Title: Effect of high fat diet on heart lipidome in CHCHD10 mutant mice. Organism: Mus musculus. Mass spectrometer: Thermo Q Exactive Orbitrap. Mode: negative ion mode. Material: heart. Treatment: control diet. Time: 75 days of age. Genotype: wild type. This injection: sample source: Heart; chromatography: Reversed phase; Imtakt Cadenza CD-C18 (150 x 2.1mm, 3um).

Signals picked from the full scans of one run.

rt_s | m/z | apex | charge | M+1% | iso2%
1340 | 788.522 | 4.5e4 | - | - | -
1341 | 1541.947 | 1.5e5 | 1 | 111 | -
1341 | 1552.908 | 5.7e4 | - | - | -
1343 | 1467.929 | 5.0e5 | 1 | 96 | -
1343 | 1491.930 | 3.6e5 | 1 | 75 | -
1343 | 1530.924 | 7.8e4 | 1 | 113 | -
1343 | 1554.920 | 6.4e4 | 1 | 59 | -
1343 | 1483.899 | 5.5e4 | - | - | -
1343 | 1576.908 | 5.2e4 | 1 | 87 | -
1344 | 828.649 | 4.5e5 | 1 | 51 | 14
1344 | 670.582 | 2.5e5 | 1 | 42 | -
1344 | 1012.770 | 1.8e5 | 1 | 55 | 25
1344 | 789.770 | 6.3e4 | 1 | 58 | -
1344 | 654.604 | 4.9e4 | 1 | 40 | -
1345 | 985.747 | 1.9e5 | 1 | 64 | 25
1345 | 1580.932 | 1.2e5 | 1 | 95 | 66
1345 | 726.560 | 7.1e4 | 1 | 42 | -
1345 | 738.662 | 6.6e4 | 1 | 37 | -
1345 | 793.656 | 4.4e4 | 1 | 75 | -
1346 | 1585.934 | 1.1e5 | 1 | 73 | -
1346 | 723.626 | 1.0e5 | 1 | 42 | -
1346 | 696.642 | 6.7e4 | - | - | -
1346 | 1579.911 | 5.4e4 | - | - | -
1346 | 1594.882 | 5.2e4 | - | - | -
1347 | 706.635 | 4.9e5 | 1 | 49 | 12
1347 | 747.479 | 3.4e5 | 2 | 94 | -
1347 | 1533.919 | 1.4e5 | 1 | 92 | 78
1347 | 374.245 | 1.3e5 | - | - | -
1347 | 373.994 | 1.1e5 | 2 | 45 | -
1347 | 1495.708 | 9.5e4 | - | - | -
1347 | 717.714 | 5.3e4 | - | - | -
1348 | 1497.165 | 2.8e5 | 1 | 50 | 17
1348 | 669.623 | 2.2e5 | - | - | -
1348 | 313.165 | 5.2e4 | - | - | -
1348 | 297.244 | 4.8e4 | - | - | -
1348 | 505.332 | 4.4e4 | - | - | -
1350 | 712.646 | 3.0e5 | 1 | 56 | 18
1350 | 1037.780 | 1.3e5 | 1 | 63 | -
1350 | 960.806 | 8.6e4 | 1 | 71 | -
1350 | 1151.812 | 7.7e4 | 1 | 67 | -
